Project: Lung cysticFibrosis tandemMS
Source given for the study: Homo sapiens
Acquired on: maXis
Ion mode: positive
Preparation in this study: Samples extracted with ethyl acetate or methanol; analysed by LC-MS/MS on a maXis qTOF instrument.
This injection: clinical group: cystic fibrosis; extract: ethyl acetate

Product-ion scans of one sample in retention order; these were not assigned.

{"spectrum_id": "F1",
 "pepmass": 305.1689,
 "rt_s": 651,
 "peaks": [[103.9008,62],[118.9951,42],[119.8669,35],[121.9099,37],[129.9846,54],[150.0937,57],[158.9738,38],[163.1905,35],[200.1639,41],[226.0251,43],[226.8694,36],[231.0205,42],[231.0840,55],[231.2110,40],[233.2514,39],[274.7989,56],[275.0396,49],[285.0470,46],[300.3623,64],[302.1371,58],[303.0023,40],[303.0750,40],[303.1072,73],[303.1394,100]]}

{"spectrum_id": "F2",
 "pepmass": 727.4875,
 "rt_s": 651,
 "peaks": [[147.9952,78],[170.0882,78],[174.9537,93],[184.0690,90],[200.9556,71],[216.9214,92],[254.1766,71],[283.2629,100],[291.2303,68],[295.3186,73],[306.1444,93],[308.1458,68],[310.1641,81],[321.1956,83],[387.2874,75],[395.3551,73],[455.7532,73],[459.8994,69],[481.2564,81],[483.2311,78],[519.2726,69],[541.1039,93],[555.4421,69],[573.3688,86],[589.4697,73],[610.3024,76],[611.8614,93],[620.6473,85],[658.8408,90],[661.4426,98],[686.4241,80],[713.5184,88],[715.8000,78],[723.4370,69],[724.8290,71],[725.3700,86]]}

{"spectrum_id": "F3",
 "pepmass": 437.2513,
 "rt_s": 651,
 "peaks": [[154.9981,42],[199.0003,42],[201.0321,36],[234.9194,36],[245.0617,39],[263.1642,50],[272.6988,33],[282.1156,34],[292.3449,32],[295.1272,47],[318.1437,35],[319.0315,65],[320.8620,43],[344.2171,44],[351.9261,50],[352.3554,38],[366.8492,51],[393.2022,48],[395.2393,47],[397.2324,48],[398.2600,41],[402.1723,43],[413.2714,56],[415.2596,47],[417.2607,50],[420.2162,35],[421.3916,38],[422.3991,42],[434.2090,32],[434.7606,35],[435.0634,51],[435.1631,43],[435.2261,100],[435.3035,29]]}

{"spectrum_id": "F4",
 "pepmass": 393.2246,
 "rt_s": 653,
 "peaks": [[96.0841,67],[149.0259,75],[165.0743,55],[181.1417,59],[184.0774,83],[197.9636,55],[209.1228,54],[213.0684,50],[240.1383,51],[257.0652,60],[258.1508,49],[294.1954,64],[325.1553,65],[327.1854,64],[344.0257,65],[349.1926,50],[351.7961,52],[360.1552,71],[391.1919,100],[391.3194,55]]}

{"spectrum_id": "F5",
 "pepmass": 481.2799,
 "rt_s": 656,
 "peaks": [[141.1660,45],[164.0888,52],[169.0933,46],[171.0105,40],[178.1150,28],[243.1283,36],[257.0902,37],[264.2690,52],[276.1658,33],[296.2731,45],[301.0349,31],[318.8253,42],[327.2639,41],[333.2401,46],[335.2514,34],[354.0453,27],[368.1038,36],[373.2132,37],[397.1331,34],[411.2233,46],[421.1995,34],[433.3387,40],[441.2943,100],[442.2971,48],[443.3058,60],[443.3854,33],[445.3817,31],[446.3689,31],[447.7191,40],[456.9090,34],[466.2223,29],[478.2495,31],[478.2905,34],[479.1766,27],[479.3682,34]]}

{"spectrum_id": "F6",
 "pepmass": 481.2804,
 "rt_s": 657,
 "peaks": [[129.9846,10],[159.8304,9],[164.0533,8],[166.0930,18],[173.0930,10],[176.0317,10],[183.0799,16],[188.1052,15],[230.9359,9],[231.1174,13],[236.2356,12],[260.8844,9],[276.1727,9],[291.2542,10],[298.1667,14],[307.1933,8],[312.9420,15],[315.1560,9],[328.1501,9],[332.3149,9],[341.1936,9],[342.8713,9],[361.2165,8],[398.1888,14],[411.1511,12],[418.2897,8],[441.2957,100],[442.2991,17],[445.3611,9],[451.2288,12],[465.5013,13],[477.3106,8],[478.1455,10],[478.2786,13],[479.2476,9],[479.3600,9]]}

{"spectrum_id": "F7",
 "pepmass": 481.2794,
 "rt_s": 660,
 "peaks": [[122.0945,15],[127.1446,18],[133.0899,16],[141.1317,25],[167.0841,32],[171.1381,18],[210.1134,20],[213.9314,16],[236.2362,24],[254.2528,18],[264.2634,17],[270.2044,18],[275.1584,35],[275.1815,17],[281.0039,18],[283.2662,19],[294.0823,16],[305.1320,21],[305.1566,17],[307.1826,17],[382.3583,18],[393.7586,22],[400.7931,17],[407.2713,16],[433.4218,19],[434.3300,15],[434.7274,15],[441.2963,100],[442.2996,67],[459.3065,16],[464.4546,24],[467.4691,20],[478.3096,17],[478.4672,15],[478.7501,17],[479.2507,43]]}

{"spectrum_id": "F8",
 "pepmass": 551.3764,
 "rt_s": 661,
 "peaks": [[122.0944,36],[142.0585,45],[145.9715,42],[173.0745,35],[184.1040,43],[198.9945,38],[227.0880,39],[231.1080,33],[263.2415,41],[265.9663,35],[271.1501,32],[286.3380,35],[317.1684,34],[345.9945,44],[348.9910,39],[380.1400,35],[389.1765,36],[438.9350,33],[451.4395,39],[455.2476,39],[465.2390,44],[467.2064,42],[476.8972,39],[480.2614,36],[481.2602,100],[482.2625,46],[483.2788,43],[503.9414,32],[506.3336,38],[511.3014,38],[548.2763,34],[548.3490,70],[549.2465,52],[549.2984,34],[549.3391,47],[549.3753,53]]}

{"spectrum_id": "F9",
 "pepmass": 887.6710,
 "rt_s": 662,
 "peaks": [[158.9658,8],[210.9967,9],[252.8906,8],[305.1810,10],[315.1616,10],[329.1729,9],[333.8798,10],[339.2925,8],[383.2965,9],[404.9180,10],[409.3175,8],[441.3159,11],[455.3113,100],[456.3172,67],[457.3176,13],[458.3275,8],[469.2919,8],[470.4289,10],[481.2564,10],[553.2687,9],[580.8533,8],[583.8856,9],[601.1707,8],[619.8348,10],[641.1648,10],[665.8452,8],[712.8969,8],[753.5329,8],[799.4468,8],[811.6148,8],[819.5117,34],[820.5110,11],[878.2971,8],[884.7355,8],[885.7359,9],[887.6790,9]]}

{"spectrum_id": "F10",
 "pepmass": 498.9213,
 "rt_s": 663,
 "peaks": [[126.9921,9],[158.9642,19],[226.9514,100],[291.2371,12],[294.9496,10],[298.0017,9],[303.2517,10],[304.9760,8],[315.1453,7],[329.1779,9],[331.1010,10],[362.9309,20],[367.1770,8],[373.2288,7],[413.1664,9],[415.2434,7],[430.9106,14],[435.2129,11],[454.5097,7],[455.3132,59],[455.3796,8],[456.3191,7],[456.9603,7],[458.9485,13],[459.2256,8],[463.2633,10],[463.7801,9],[491.4439,10],[495.7977,9],[496.3250,11],[496.4096,17],[497.2108,7],[497.2408,15],[497.2739,11],[497.3132,8],[497.3804,8]]}

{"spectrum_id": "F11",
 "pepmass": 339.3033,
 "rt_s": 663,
 "peaks": [[142.9445,71],[158.1547,76],[220.8183,93],[241.2275,65],[267.2692,84],[269.1329,89],[271.0783,75],[271.1307,96],[307.1862,100],[323.1749,73],[337.1083,95],[337.1430,56]]}

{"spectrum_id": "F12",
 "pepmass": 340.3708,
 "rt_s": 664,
 "peaks": [[102.0877,77],[102.1058,63],[117.1080,70],[133.0808,66],[133.9796,63],[147.1180,64],[151.1094,78],[203.0650,61],[210.1249,100],[211.9863,72],[215.9907,70],[253.1216,69],[261.7204,69],[270.9801,77],[277.1918,97],[295.1751,69],[297.9159,78],[323.1812,58],[338.2126,84],[338.3387,63]]}
